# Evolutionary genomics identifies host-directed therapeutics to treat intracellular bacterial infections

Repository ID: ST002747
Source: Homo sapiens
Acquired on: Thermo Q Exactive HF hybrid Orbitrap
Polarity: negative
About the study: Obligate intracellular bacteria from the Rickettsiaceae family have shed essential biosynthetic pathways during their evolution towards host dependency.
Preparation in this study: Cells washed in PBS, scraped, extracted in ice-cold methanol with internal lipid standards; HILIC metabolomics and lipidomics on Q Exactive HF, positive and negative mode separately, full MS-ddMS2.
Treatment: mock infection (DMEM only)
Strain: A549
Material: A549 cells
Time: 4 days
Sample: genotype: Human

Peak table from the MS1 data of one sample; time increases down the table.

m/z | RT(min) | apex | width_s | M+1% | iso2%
80.9888 | 6.89 | 2.4e5 | 9 | - | -
338.6887 | 6.89 | 1.6e5 | 4 | - | -
366.7676 | 6.89 | 1.5e5 | 4 | - | -
396.8443 | 6.89 | 1.1e5 | 4 | - | -
336.6913 | 6.90 | 5.9e5 | 3 | - | -
410.6238 | 6.90 | 2.3e5 | 4 | - | -
482.5588 | 6.90 | 1.9e5 | 3 | - | -
114.8940 | 6.90 | 8.0e5 | 4 | - | -
239.8320 | 6.90 | 3.1e5 | 4 | - | -
480.5618 | 6.90 | 1.6e5 | 3 | - | -
122.9258 | 6.90 | 1.6e5 | 4 | - | -
290.8380 | 6.90 | 1.4e5 | 5 | - | -
109.2230 | 6.90 | 1.2e5 | 3 | - | -
264.7561 | 6.90 | 1.2e5 | 5 | - | -
241.8291 | 6.90 | 1.2e5 | 4 | - | -
364.7706 | 6.90 | 1.1e5 | 4 | - | -
108.5822 | 6.90 | 1.1e5 | 4 | - | -
110.5706 | 6.90 | 1.0e5 | 4 | - | -
110.8783 | 6.91 | 1.2e6 | 2 | - | -
110.9215 | 6.91 | 9.2e5 | 3 | - | -
216.9054 | 6.91 | 3.9e5 | 7 | - | -
218.9025 | 6.91 | 2.4e5 | 7 | - | -
80.9620 | 6.91 | 2.3e5 | 5 | - | -
322.9118 | 6.91 | 1.9e5 | 8 | - | -
110.9061 | 6.91 | 1.6e5 | 6 | - | -
356.9828 | 6.94 | 1.2e5 | 2 | - | -
193.9789 | 6.95 | 4.9e5 | 4 | - | -
144.9698 | 6.95 | 2.9e5 | 14 | - | -
301.9826 | 6.95 | 2.2e5 | 2 | - | -
248.9792 | 6.95 | 1.7e5 | 3 | - | -
303.9795 | 6.95 | 1.5e5 | 3 | - | -
250.9762 | 6.95 | 1.3e5 | 2 | - | -
329.4828 | 6.95 | 1.2e5 | 2 | - | -
355.9842 | 6.95 | 1.1e5 | 3 | - | -
409.9860 | 6.95 | 1.1e5 | 3 | - | -
462.9896 | 6.95 | 1.0e5 | 2 | - | -
354.9857 | 6.95 | 1.0e5 | 2 | - | -
150.8894 | 6.96 | 2.8e5 | 2 | - | -
68.9957 | 6.97 | 7.7e5 | 6 | - | -
133.0665 | 6.97 | 3.4e5 | 2 | - | -
82.9861 | 6.97 | 2.0e5 | 6 | - | -
144.9917 | 6.97 | 1.7e5 | 8 | - | -
166.8329 | 6.98 | 1.2e6 | 7 | 12 | 54
156.8656 | 6.98 | 7.5e5 | 2 | - | -
151.8739 | 6.98 | 5.5e5 | 2 | - | -
288.7783 | 6.98 | 5.3e5 | 12 | - | -
105.0192 | 6.98 | 4.7e5 | 3 | - | -
213.8795 | 6.98 | 2.8e5 | 3 | - | -
290.7752 | 6.98 | 2.1e5 | 4 | - | -
164.7965 | 6.98 | 1.7e5 | 9 | - | -
194.9056 | 6.98 | 1.7e5 | 2 | - | -
164.8742 | 6.98 | 1.5e5 | 6 | - | -
283.8171 | 6.98 | 1.4e5 | 11 | - | -
176.8365 | 6.98 | 1.0e6 | 2 | - | -
161.8423 | 6.98 | 1.0e6 | 5 | - | -
116.0352 | 6.98 | 6.5e5 | 21 | - | -
136.8630 | 6.98 | 6.4e5 | 6 | - | -
173.8426 | 6.98 | 3.8e5 | 2 | - | -
175.8395 | 6.98 | 3.0e5 | 2 | - | -
178.8337 | 6.98 | 2.0e5 | 1 | - | -
138.8600 | 6.98 | 1.5e5 | 2 | - | -
232.8534 | 6.98 | 1.4e5 | 3 | - | -
82.9585 | 6.98 | 1.2e5 | 4 | - | -
159.8603 | 6.98 | 1.2e5 | 2 | - | -
132.9462 | 6.99 | 5.6e5 | 2 | - | -
191.8162 | 6.99 | 5.5e5 | 2 | - | -
119.0540 | 6.99 | 5.1e5 | 5 | - | -
88.0040 | 6.99 | 3.6e5 | 5 | - | -
163.8972 | 6.99 | 3.4e5 | 3 | - | -
158.0822 | 6.99 | 3.0e5 | 9 | - | -
94.9950 | 6.99 | 2.4e5 | 3 | - | -
166.0638 | 6.99 | 2.2e5 | 2 | - | -
170.8478 | 6.99 | 2.1e5 | 2 | - | -
169.8337 | 6.99 | 2.0e5 | 4 | - | -
131.0349 | 6.99 | 2.0e5 | 11 | - | -
257.7450 | 6.99 | 1.7e5 | 3 | - | -
134.9433 | 6.99 | 1.7e5 | 2 | - | -
164.7982 | 6.99 | 1.6e5 | 4 | - | -
82.9578 | 6.99 | 1.4e5 | 13 | - | -
142.0508 | 6.99 | 1.4e5 | 17 | - | -
119.9074 | 6.99 | 1.3e5 | 5 | - | -
178.0509 | 6.99 | 1.0e5 | 14 | - | -
203.7989 | 7.00 | 1.1e6 | 4 | - | -
166.8359 | 7.00 | 8.9e5 | 2 | 17 | 75
258.7641 | 7.00 | 8.7e5 | 4 | - | -
260.7613 | 7.00 | 6.6e5 | 3 | - | -
130.9575 | 7.00 | 3.0e5 | 5 | - | -
159.8452 | 7.00 | 2.9e5 | 2 | - | -
127.8700 | 7.00 | 2.1e5 | 4 | - | -
554.4945 | 7.00 | 1.5e5 | 4 | - | -
201.8541 | 7.00 | 1.4e5 | 7 | - | -
201.7484 | 7.00 | 1.3e5 | 9 | - | -
137.0243 | 7.00 | 1.2e5 | 8 | - | -
704.3567 | 7.00 | 1.2e5 | 2 | - | -
132.0603 | 7.00 | 1.2e5 | 9 | - | -
115.0399 | 7.00 | 1.1e5 | 9 | - | -
332.6968 | 7.00 | 1.0e6 | 4 | - | -
334.6941 | 7.00 | 8.3e5 | 4 | - | -
256.7669 | 7.00 | 5.8e5 | 4 | - | -
406.6293 | 7.00 | 4.2e5 | 3 | - | -
